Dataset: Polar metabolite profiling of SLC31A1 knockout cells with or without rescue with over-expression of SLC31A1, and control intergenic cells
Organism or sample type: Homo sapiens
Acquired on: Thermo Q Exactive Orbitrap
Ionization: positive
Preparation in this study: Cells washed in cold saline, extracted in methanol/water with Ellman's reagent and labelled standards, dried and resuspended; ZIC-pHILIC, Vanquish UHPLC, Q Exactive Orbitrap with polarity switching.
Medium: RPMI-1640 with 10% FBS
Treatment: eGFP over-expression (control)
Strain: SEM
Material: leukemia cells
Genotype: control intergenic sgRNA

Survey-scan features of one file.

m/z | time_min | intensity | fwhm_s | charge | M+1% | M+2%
306.093 | 12.60 | 4.3e5 | 10 | - | - | -
129.139 | 12.68 | 9.5e5 | 15 | 1 | 10 | -
218.186 | 12.68 | 5.9e5 | 26 | - | - | -
112.112 | 12.68 | 4.3e5 | 16 | - | - | -
243.965 | 12.74 | 4.2e5 | 26 | - | - | -
144.102 | 12.77 | 3.1e6 | 16 | 1 | 7 | -
94.053 | 12.79 | 4.1e5 | 18 | - | - | -
104.070 | 12.82 | 1.9e6 | 6 | - | - | -
135.079 | 12.87 | 1.7e6 | 15 | - | - | -
111.079 | 12.87 | 1.3e6 | 16 | - | - | -
152.106 | 12.87 | 9.6e5 | 15 | 1 | 10 | -
153.090 | 12.87 | 6.6e5 | 15 | - | - | -
104.071 | 12.93 | 3.2e6 | 16 | - | - | -
72.081 | 12.93 | 1.8e6 | 20 | - | - | -
81.045 | 12.93 | 7.3e5 | 18 | - | - | -
90.091 | 12.93 | 5.1e5 | 34 | - | - | -
97.076 | 12.93 | 5.0e5 | 34 | - | - | -
102.066 | 12.93 | 4.4e5 | 29 | - | - | -
102.128 | 12.93 | 3.9e5 | 20 | - | - | -
104.107 | 13.01 | 2.0e6 | 16 | - | - | -
545.965 | 13.04 | 1.0e6 | 10 | 1 | 28 | 21
709.936 | 13.04 | 5.1e5 | 8 | - | - | -
710.079 | 13.04 | 4.7e5 | 10 | - | - | -
710.222 | 13.04 | 4.0e5 | 10 | - | - | -
284.197 | 13.04 | 3.8e5 | 44 | - | - | -
105.110 | 13.06 | 4.4e5 | 8 | - | - | -
563.978 | 13.09 | 1.1e6 | 11 | 1 | 25 | 15
152.057 | 13.09 | 8.0e5 | 29 | - | - | -
586.994 | 13.09 | 4.3e5 | 13 | 1 | 32 | -
85.076 | 13.12 | 1.0e6 | 16 | - | - | -
176.106 | 13.15 | 1.6e6 | 8 | 1 | 9 | -
135.079 | 13.15 | 1.1e6 | 7 | - | - | -
101.071 | 13.15 | 9.1e5 | 13 | - | - | -
111.079 | 13.15 | 7.4e5 | 7 | - | - | -
152.106 | 13.15 | 6.6e5 | 7 | - | - | -
153.090 | 13.15 | 4.3e5 | 7 | - | - | -
75.055 | 13.15 | 4.3e5 | 15 | - | - | -
87.092 | 13.17 | 2.3e6 | 15 | - | - | -
103.087 | 13.17 | 1.5e6 | 11 | 1 | 5 | -
85.076 | 13.17 | 1.2e6 | 5 | - | - | -
86.060 | 13.20 | 3.9e5 | 59 | - | - | -
104.071 | 13.23 | 2.8e6 | 34 | - | - | -
88.076 | 13.23 | 2.0e6 | 16 | - | - | -
115.123 | 13.23 | 5.3e5 | 20 | - | - | -
95.060 | 13.23 | 4.2e5 | 16 | - | - | -
714.561 | 13.36 | 4.4e5 | 10 | - | - | -
714.811 | 13.36 | 3.8e5 | 11 | - | - | -
710.078 | 13.36 | 3.7e5 | 13 | - | - | -
714.727 | 13.39 | 7.2e5 | 8 | - | - | -
714.644 | 13.39 | 6.5e5 | 26 | - | - | -
176.106 | 13.45 | 1.7e6 | 8 | - | - | -
135.079 | 13.45 | 1.1e6 | 16 | - | - | -
111.079 | 13.45 | 7.0e5 | 16 | - | - | -
98.071 | 13.47 | 3.0e6 | 7 | - | - | -
152.106 | 13.47 | 6.1e5 | 7 | - | - | -
101.071 | 13.50 | 8.4e5 | 10 | - | - | -
714.894 | 13.50 | 4.8e5 | 26 | - | - | -
779.429 | 13.50 | 4.7e5 | 21 | - | - | -
142.123 | 13.50 | 4.2e5 | 54 | - | - | -
246.181 | 13.53 | 2.8e6 | 20 | 1 | 12 | -
72.081 | 13.53 | 2.6e6 | 16 | - | - | -
172.133 | 13.53 | 2.5e6 | 11 | 1 | 10 | -
114.091 | 13.53 | 2.3e6 | 26 | - | - | -
89.107 | 13.53 | 2.1e6 | 18 | 1 | 6 | -
129.139 | 13.53 | 1.8e6 | 13 | 1 | 8 | -
228.196 | 13.53 | 1.6e6 | 28 | 1 | 13 | -
239.139 | 13.53 | 1.3e6 | 24 | - | - | -
73.076 | 13.53 | 1.2e6 | 19 | - | - | -
190.107 | 13.53 | 1.1e6 | 44 | 1 | 8 | -
120.102 | 13.53 | 1.0e6 | 36 | - | - | -
158.165 | 13.53 | 9.8e5 | 11 | 1 | 8 | -
156.077 | 13.53 | 9.2e5 | 26 | - | - | -
213.098 | 13.53 | 8.2e5 | 37 | - | - | -
112.112 | 13.53 | 7.5e5 | 21 | - | - | -
168.138 | 13.53 | 7.2e5 | 13 | 1 | 11 | -
152.047 | 13.53 | 6.9e5 | 13 | - | - | -
202.180 | 13.53 | 6.8e5 | 41 | - | - | -
194.118 | 13.53 | 5.6e5 | 42 | - | - | -
144.982 | 13.53 | 5.6e5 | 31 | - | - | -
165.088 | 13.53 | 5.6e5 | 33 | - | - | -
111.055 | 13.53 | 5.0e5 | 42 | - | - | -
226.180 | 13.53 | 4.7e5 | 24 | - | - | -
109.101 | 13.53 | 4.5e5 | 13 | - | - | -
187.144 | 13.53 | 4.4e5 | 11 | - | - | -
779.611 | 13.53 | 4.3e5 | 19 | - | - | -
144.138 | 13.53 | 4.2e5 | 41 | - | - | -
155.107 | 13.53 | 4.2e5 | 11 | - | - | -
214.091 | 13.53 | 4.1e5 | 24 | - | - | -
102.128 | 13.53 | 3.9e5 | 11 | - | - | -
714.476 | 13.55 | 4.2e5 | 32 | 2 | 71 | -
779.520 | 13.58 | 5.1e5 | 29 | - | - | -
154.123 | 13.63 | 9.0e5 | 8 | - | - | -
90.095 | 13.63 | 5.7e5 | 13 | - | - | -
84.081 | 13.63 | 5.4e5 | 8 | - | - | -
136.100 | 13.63 | 4.3e5 | 11 | - | - | -
98.071 | 13.72 | 3.0e6 | 8 | - | - | -
366.041 | 13.72 | 9.9e5 | 16 | 1 | 13 | -
85.076 | 13.72 | 6.8e5 | 15 | - | - | -
304.066 | 13.74 | 2.0e6 | 11 | 1 | 11 | -
665.129 | 13.74 | 8.2e5 | 8 | 1 | 33 | -
276.071 | 13.74 | 6.9e5 | 10 | - | - | -
286.056 | 13.74 | 5.1e5 | 11 | - | - | -
555.147 | 13.74 | 3.8e5 | 6 | - | - | -
172.133 | 13.80 | 2.2e6 | 8 | - | - | -
234.077 | 13.80 | 4.4e5 | 24 | - | - | -
104.071 | 13.82 | 2.3e6 | 6 | - | - | -
89.107 | 13.82 | 1.6e6 | 21 | - | - | -
158.165 | 13.82 | 7.3e5 | 8 | - | - | -
152.106 | 13.88 | 4.2e5 | 5 | - | - | -
176.106 | 13.90 | 1.1e6 | 6 | - | - | -
196.119 | 13.90 | 3.9e5 | 21 | - | - | -
70.065 | 13.96 | 4.0e5 | 5 | - | - | -
104.107 | 13.99 | 2.4e6 | 8 | - | - | -
123.040 | 13.99 | 2.0e6 | 6 | - | - | -
184.073 | 13.99 | 1.6e6 | 6 | - | - | -
131.081 | 13.99 | 1.1e6 | 6 | 1 | 8 | -
113.071 | 13.99 | 7.2e5 | 6 | - | - | -
194.118 | 13.99 | 6.4e5 | 6 | - | - | -
714.810 | 13.99 | 6.0e5 | 15 | - | - | -
112.050 | 13.99 | 5.8e5 | 6 | - | - | -
202.180 | 13.99 | 5.6e5 | 6 | - | - | -
149.023 | 13.99 | 5.0e5 | 6 | - | - | -
714.642 | 13.99 | 4.6e5 | 18 | - | - | -
779.518 | 14.01 | 4.7e5 | 21 | - | - | -
152.106 | 14.04 | 4.7e5 | 8 | - | - | -
175.112 | 14.09 | 2.6e6 | 18 | - | - | -
70.065 | 14.09 | 7.6e5 | 8 | - | - | -
157.108 | 14.09 | 6.5e5 | 24 | - | - | -
175.056 | 14.09 | 5.4e5 | 29 | - | - | -
175.106 | 14.09 | 5.1e5 | 21 | - | - | -
176.106 | 14.12 | 8.8e5 | 15 | - | - | -
175.180 | 14.12 | 5.7e5 | 16 | - | - | -
175.129 | 14.15 | 9.0e5 | 21 | - | - | -
85.076 | 14.15 | 8.7e5 | 8 | - | - | -
128.118 | 14.15 | 8.4e5 | 10 | - | - | -
126.102 | 14.15 | 8.2e5 | 6 | - | - | -
175.127 | 14.17 | 2.4e6 | 18 | - | - | -
116.070 | 14.17 | 2.2e6 | 19 | - | - | -
175.125 | 14.17 | 1.6e6 | 13 | - | - | -
177.122 | 14.17 | 1.2e6 | 19 | - | - | -
197.101 | 14.17 | 1.1e6 | 18 | - | - | -
175.108 | 14.17 | 1.0e6 | 19 | - | - | -
70.065 | 14.17 | 8.0e5 | 8 | - | - | -
175.131 | 14.17 | 7.3e5 | 13 | - | - | -
709.935 | 14.17 | 5.2e5 | 28 | - | - | -
219.083 | 14.17 | 5.0e5 | 19 | - | - | -
185.134 | 14.17 | 4.1e5 | 15 | - | - | -
82.014 | 14.20 | 3.8e5 | 6 | - | - | -
185.118 | 14.23 | 4.8e5 | 23 | - | - | -
74.096 | 14.26 | 2.2e6 | 13 | - | - | -
174.087 | 14.26 | 1.3e6 | 16 | - | - | -
184.130 | 14.26 | 9.9e5 | 18 | - | - | -
116.082 | 14.26 | 9.1e5 | 10 | - | - | -
146.092 | 14.26 | 5.8e5 | 28 | - | - | -
167.104 | 14.26 | 5.1e5 | 24 | - | - | -
253.096 | 14.26 | 4.5e5 | 26 | - | - | -
218.186 | 14.28 | 2.8e6 | 191 | 1 | 11 | -
89.107 | 14.28 | 1.5e6 | 15 | - | - | -
138.105 | 14.28 | 1.5e6 | 26 | - | - | -
112.087 | 14.28 | 8.9e5 | 19 | - | - | -
152.047 | 14.28 | 6.6e5 | 18 | - | - | -
185.136 | 14.28 | 5.9e5 | 24 | - | - | -
145.108 | 14.31 | 6.5e5 | 11 | - | - | -
128.082 | 14.31 | 5.4e5 | 28 | - | - | -
126.066 | 14.31 | 4.5e5 | 70 | - | - | -
103.086 | 14.31 | 3.8e5 | 6 | - | - | -
113.107 | 14.42 | 6.3e5 | 217 | - | - | -
111.092 | 14.44 | 1.4e6 | 191 | - | - | -
158.154 | 14.44 | 9.0e5 | 220 | - | - | -
136.103 | 14.44 | 8.0e5 | 33 | - | - | -
120.102 | 14.44 | 7.3e5 | 108 | - | - | -
156.077 | 14.44 | 4.4e5 | 165 | - | - | -
189.134 | 14.58 | 2.0e6 | 21 | - | - | -
98.071 | 14.58 | 7.2e5 | 7 | - | - | -
103.087 | 14.58 | 4.8e5 | 7 | - | - | -
126.102 | 14.58 | 4.3e5 | 8 | - | - | -
123.040 | 14.74 | 2.3e6 | 202 | 1 | 4 | -
98.071 | 14.74 | 1.1e6 | 7 | - | - | -
164.067 | 14.74 | 1.1e6 | 197 | - | - | -
141.051 | 14.74 | 4.8e5 | 77 | - | - | -
139.123 | 14.80 | 4.3e5 | 205 | - | - | -
148.060 | 15.15 | 5.6e5 | 7 | - | - | -
190.107 | 15.29 | 9.2e5 | 179 | 1 | 10 | -
152.047 | 15.31 | 8.6e5 | 186 | - | - | -
202.180 | 15.31 | 6.3e5 | 209 | - | - | -
194.118 | 15.31 | 6.3e5 | 168 | - | - | -
144.982 | 15.31 | 5.1e5 | 207 | - | - | -
128.107 | 15.31 | 4.0e5 | 186 | - | - | -
257.933 | 15.45 | 8.2e5 | 21 | - | - | -
133.105 | 15.48 | 4.7e5 | 194 | - | - | -
228.196 | 15.64 | 1.6e6 | 179 | - | - | -
149.023 | 15.64 | 4.6e5 | 202 | 1 | 13 | -
170.117 | 15.64 | 3.8e5 | 183 | - | - | -
158.165 | 15.67 | 2.3e6 | 78 | - | - | -
114.091 | 15.67 | 1.9e6 | 88 | - | - | -
239.139 | 15.67 | 1.5e6 | 183 | 1 | 14 | -
226.180 | 15.67 | 4.7e5 | 199 | - | - | -
284.197 | 15.67 | 3.7e5 | 168 | 1 | 19 | -
89.107 | 15.69 | 3.0e6 | 86 | - | - | -
104.071 | 15.69 | 2.1e6 | 145 | - | - | -
177.087 | 15.88 | 9.8e5 | 39 | - | - | -
99.055 | 15.88 | 4.4e5 | 55 | - | - | -
140.082 | 15.91 | 6.4e5 | 44 | - | - | -
168.138 | 15.94 | 7.9e5 | 183 | - | - | -
159.076 | 15.94 | 5.2e5 | 39 | - | - | -
117.066 | 15.99 | 1.3e6 | 62 | 1 | 6 | -
172.133 | 16.07 | 2.7e6 | 184 | - | - | -
114.091 | 16.07 | 1.7e6 | 93 | - | - | -
89.107 | 16.10 | 3.1e6 | 16 | - | - | -
129.139 | 16.54 | 2.9e6 | 122 | - | - | -
268.104 | 16.56 | 5.7e5 | 134 | 1 | 12 | -
109.101 | 16.73 | 5.2e5 | 183 | - | - | -
130.159 | 16.84 | 2.3e6 | 68 | - | - | -
187.144 | 16.84 | 4.6e5 | 175 | 1 | 11 | -
214.091 | 16.92 | 4.9e5 | 183 | - | - | -
194.085 | 16.94 | 4.8e5 | 170 | - | - | -
155.106 | 16.94 | 4.5e5 | 184 | - | - | -
143.039 | 17.19 | 8.0e5 | 181 | 1 | 5 | -
213.098 | 17.24 | 8.6e5 | 181 | - | - | -
105.066 | 17.35 | 1.3e6 | 26 | - | - | -
147.168 | 17.49 | 1.8e6 | 176 | 1 | 4 | -
112.112 | 17.49 | 1.4e6 | 190 | - | - | -
135.076 | 17.49 | 1.2e6 | 24 | 1 | 6 | -
165.087 | 17.49 | 7.9e5 | 26 | - | - | -
245.233 | 17.49 | 4.7e5 | 184 | - | - | -
194.115 | 17.60 | 1.8e6 | 24 | 1 | 11 | -
180.964 | 17.60 | 4.8e5 | 30 | - | - | -
140.971 | 17.60 | 4.3e5 | 16 | - | - | -
250.177 | 17.65 | 6.4e5 | 21 | 1 | 12 | -
105.042 | 17.68 | 6.1e5 | 6 | - | - | -
128.946 | 17.70 | 1.5e6 | 25 | - | - | -
128.943 | 17.70 | 5.3e5 | 11 | - | - | -
212.033 | 17.73 | 2.3e6 | 29 | - | - | -
128.945 | 17.73 | 8.9e5 | 10 | - | - | -
128.970 | 17.73 | 5.0e5 | 21 | - | - | -
128.941 | 17.73 | 3.8e5 | 30 | - | - | -
166.975 | 17.76 | 6.8e5 | 29 | - | - | -
128.990 | 17.76 | 6.3e5 | 5 | - | - | -
875.776 | 17.76 | 6.0e5 | 22 | - | - | -
170.950 | 17.76 | 5.5e5 | 30 | - | - | -
292.876 | 17.76 | 4.6e5 | 24 | - | - | -
888.708 | 17.76 | 4.4e5 | 19 | - | - | -
857.739 | 17.76 | 4.2e5 | 13 | - | - | -
625.805 | 17.76 | 4.0e5 | 11 | - | - | -
212.936 | 17.78 | 1.7e6 | 32 | - | - | -
884.794 | 17.78 | 8.8e5 | 19 | - | - | -
886.766 | 17.78 | 7.6e5 | 17 | - | - | -
509.850 | 17.78 | 5.3e5 | 24 | - | - | -
106.989 | 17.78 | 4.5e5 | 11 | - | - | -
907.779 | 17.78 | 4.1e5 | 21 | - | - | -
128.957 | 17.81 | 3.2e6 | 29 | - | - | -
729.793 | 17.81 | 1.1e6 | 21 | - | - | -
234.905 | 17.81 | 1.0e6 | 29 | - | - | -
105.042 | 17.81 | 9.3e5 | 22 | - | - | -
897.758 | 17.81 | 7.9e5 | 14 | - | - | -
274.922 | 17.81 | 7.9e5 | 16 | - | - | -
855.767 | 17.81 | 7.7e5 | 17 | - | - | -
572.806 | 17.81 | 7.7e5 | 16 | - | - | -
795.739 | 17.81 | 7.4e5 | 21 | - | - | -
731.756 | 17.81 | 5.3e5 | 22 | - | - | -
140.959 | 17.81 | 5.3e5 | 25 | - | - | -
780.803 | 17.81 | 4.6e5 | 13 | - | - | -
859.712 | 17.81 | 4.6e5 | 17 | - | - | -
252.025 | 17.81 | 4.3e5 | 29 | - | - | -
398.885 | 17.84 | 3.3e6 | 24 | - | - | -
526.831 | 17.84 | 3.2e6 | 22 | - | - | -
954.685 | 17.84 | 3.1e6 | 21 | 1 | 14 | -
447.850 | 17.84 | 2.7e6 | 25 | - | - | -
932.703 | 17.84 | 2.6e6 | 19 | - | - | -
870.703 | 17.84 | 2.5e6 | 19 | - | - | -
248.931 | 17.84 | 2.2e6 | 24 | - | - | -
928.758 | 17.84 | 1.8e6 | 21 | - | - | -
910.723 | 17.84 | 1.6e6 | 21 | 1 | 16 | -
659.778 | 17.84 | 1.4e6 | 22 | - | - | -
711.757 | 17.84 | 1.4e6 | 19 | - | - | -
541.820 | 17.84 | 1.3e6 | 21 | - | - | -
464.858 | 17.84 | 1.3e6 | 24 | - | - | -
976.667 | 17.84 | 1.2e6 | 22 | - | - | -
813.776 | 17.84 | 1.2e6 | 21 | - | - | -
656.802 | 17.84 | 1.2e6 | 14 | - | - | -
888.743 | 17.84 | 1.1e6 | 17 | - | - | -
844.725 | 17.84 | 1.0e6 | 21 | - | - | -
837.729 | 17.84 | 1.0e6 | 19 | - | - | -
802.784 | 17.84 | 1.0e6 | 16 | - | - | -
645.812 | 17.84 | 8.6e5 | 17 | - | - | -
169.980 | 17.84 | 8.4e5 | 30 | - | - | -
700.768 | 17.84 | 8.2e5 | 22 | - | - | -
421.870 | 17.84 | 7.7e5 | 24 | - | - | -
930.729 | 17.84 | 7.3e5 | 13 | - | - | -
504.850 | 17.84 | 7.1e5 | 21 | - | - | -
302.905 | 17.84 | 6.8e5 | 27 | - | - | -
638.797 | 17.84 | 6.5e5 | 19 | - | - | -
908.749 | 17.84 | 6.3e5 | 19 | - | - | -
342.897 | 17.84 | 6.1e5 | 24 | - | - | -
647.784 | 17.84 | 6.0e5 | 6 | - | - | -
846.748 | 17.84 | 5.4e5 | 17 | - | - | -
73.196 | 17.84 | 5.3e5 | 22 | - | - | -
919.739 | 17.84 | 5.2e5 | 14 | - | - | -
694.847 | 17.84 | 5.2e5 | 24 | - | - | -
292.920 | 17.84 | 5.1e5 | 24 | - | - | -
827.742 | 17.84 | 5.0e5 | 17 | - | - | -
73.195 | 17.84 | 4.4e5 | 21 | - | - | -
422.871 | 17.84 | 4.3e5 | 27 | - | - | -
806.763 | 17.84 | 4.1e5 | 25 | - | - | -
864.785 | 17.84 | 3.9e5 | 24 | - | - | -
408.869 | 17.84 | 3.9e5 | 25 | - | - | -
380.899 | 17.86 | 2.0e6 | 29 | - | - | -
548.865 | 17.86 | 1.9e6 | 24 | - | - | -
822.794 | 17.86 | 1.8e6 | 21 | - | - | -
738.812 | 17.86 | 1.6e6 | 24 | - | - | -
382.879 | 17.86 | 1.5e6 | 25 | - | - | -
448.849 | 17.86 | 1.3e6 | 22 | - | - | -
718.803 | 17.86 | 1.2e6 | 10 | - | - | -
128.915 | 17.86 | 1.2e6 | 27 | - | - | -
274.926 | 17.86 | 1.1e6 | 24 | - | - | -
950.740 | 17.86 | 1.1e6 | 22 | - | - | -
678.770 | 17.86 | 1.0e6 | 19 | - | - | -
771.785 | 17.86 | 9.5e5 | 14 | - | - | -
791.794 | 17.86 | 8.7e5 | 19 | - | - | -
709.785 | 17.86 | 8.6e5 | 17 | - | - | -
687.802 | 17.86 | 8.5e5 | 14 | - | - | -
835.757 | 17.86 | 6.6e5 | 22 | - | - | -
677.814 | 17.86 | 6.6e5 | 14 | 1 | 42 | -
773.757 | 17.86 | 6.4e5 | 24 | - | - | -
634.820 | 17.86 | 6.0e5 | 21 | - | - | -
968.776 | 17.86 | 5.7e5 | 17 | - | - | -
939.748 | 17.86 | 5.6e5 | 19 | - | - | -
274.935 | 17.86 | 5.5e5 | 32 | - | - | -
806.730 | 17.86 | 5.3e5 | 21 | - | - | -
274.890 | 17.86 | 4.9e5 | 14 | - | - | -
487.868 | 17.86 | 4.5e5 | 22 | - | - | -
665.820 | 17.86 | 4.1e5 | 16 | - | - | -
423.880 | 17.86 | 3.8e5 | 24 | - | - | -
654.829 | 17.89 | 3.3e6 | 25 | 1 | 13 | -
906.776 | 17.89 | 2.0e6 | 21 | - | - | -
632.847 | 17.89 | 2.0e6 | 24 | 1 | 12 | -
716.830 | 17.89 | 1.5e6 | 24 | - | - | -
605.792 | 17.89 | 1.4e6 | 21 | - | - | -
751.775 | 17.89 | 1.1e6 | 19 | - | - | -
128.913 | 17.89 | 9.1e5 | 17 | - | - | -
102.974 | 17.89 | 9.1e5 | 21 | - | - | -
866.762 | 17.89 | 8.3e5 | 21 | - | - | -
234.908 | 17.89 | 8.0e5 | 32 | - | - | -
817.721 | 17.89 | 7.7e5 | 17 | - | - | -
833.785 | 17.89 | 7.6e5 | 19 | - | - | -
990.758 | 17.89 | 6.5e5 | 22 | - | - | -
749.802 | 17.89 | 5.7e5 | 24 | - | - | -
128.937 | 17.89 | 5.4e5 | 25 | - | - | -
340.865 | 17.89 | 4.8e5 | 27 | - | - | -
340.903 | 17.89 | 4.7e5 | 19 | - | - | -
901.702 | 17.89 | 4.7e5 | 14 | - | - | -
899.729 | 17.89 | 4.5e5 | 17 | - | - | -
128.949 | 17.92 | 3.1e6 | 25 | - | - | -
760.793 | 17.92 | 2.1e6 | 21 | - | - | -
526.883 | 17.92 | 2.0e6 | 25 | - | - | -
844.775 | 17.92 | 1.7e6 | 21 | - | - | -
128.992 | 17.92 | 1.2e6 | 21 | - | - | -
815.749 | 17.92 | 1.2e6 | 17 | - | - | -
740.785 | 17.92 | 1.2e6 | 17 | - | - | -
594.804 | 17.92 | 1.1e6 | 21 | - | - | -
699.770 | 17.92 | 6.4e5 | 22 | - | - | -
660.779 | 17.92 | 6.4e5 | 24 | - | - | -
889.748 | 17.92 | 6.1e5 | 17 | - | - | -
380.849 | 17.92 | 5.1e5 | 24 | - | - | -
838.231 | 17.92 | 4.1e5 | 13 | - | - | -
623.829 | 17.92 | 3.7e5 | 19 | - | - | -
381.878 | 17.94 | 3.0e6 | 25 | - | - | -
128.960 | 17.94 | 2.3e6 | 32 | - | - | -
866.725 | 17.94 | 2.2e6 | 19 | - | - | -
848.721 | 17.94 | 2.0e6 | 16 | - | - | -
822.743 | 17.94 | 1.6e6 | 24 | - | - | -
625.788 | 17.94 | 1.4e6 | 17 | - | - | -
488.843 | 17.94 | 1.3e6 | 24 | - | - | -
824.767 | 17.94 | 1.2e6 | 16 | - | - | -
637.796 | 17.94 | 1.2e6 | 21 | - | - | -
274.894 | 17.94 | 1.1e6 | 29 | - | - | -
793.766 | 17.94 | 1.1e6 | 17 | - | - | -
583.811 | 17.94 | 1.1e6 | 19 | - | - | -
667.793 | 17.94 | 1.0e6 | 24 | - | - | -
274.898 | 17.94 | 9.4e5 | 27 | - | - | -
762.767 | 17.94 | 9.1e5 | 21 | - | - | -
689.775 | 17.94 | 9.0e5 | 17 | - | - | -
784.744 | 17.94 | 8.6e5 | 16 | - | - | -
707.811 | 17.94 | 8.4e5 | 8 | - | - | -
142.967 | 17.94 | 8.3e5 | 24 | - | - | -
561.829 | 17.94 | 7.1e5 | 10 | - | - | -
603.820 | 17.94 | 6.7e5 | 17 | - | - | -
340.860 | 17.94 | 6.6e5 | 27 | - | - | -
615.814 | 17.94 | 6.6e5 | 17 | - | - | -
499.828 | 17.94 | 6.3e5 | 14 | - | - | -
890.709 | 17.94 | 5.4e5 | 10 | - | - | -
753.748 | 17.94 | 4.8e5 | 21 | - | - | -
519.839 | 17.94 | 4.8e5 | 11 | - | - | -
550.837 | 17.94 | 4.6e5 | 13 | - | - | -
357.908 | 17.94 | 4.5e5 | 22 | - | - | -
917.768 | 17.94 | 4.4e5 | 22 | - | - | -
868.731 | 17.94 | 4.1e5 | 19 | - | - | -
994.704 | 17.94 | 3.8e5 | 19 | - | - | -
877.748 | 17.97 | 7.6e5 | 8 | - | - | -
317.916 | 17.97 | 6.0e5 | 29 | - | - | -
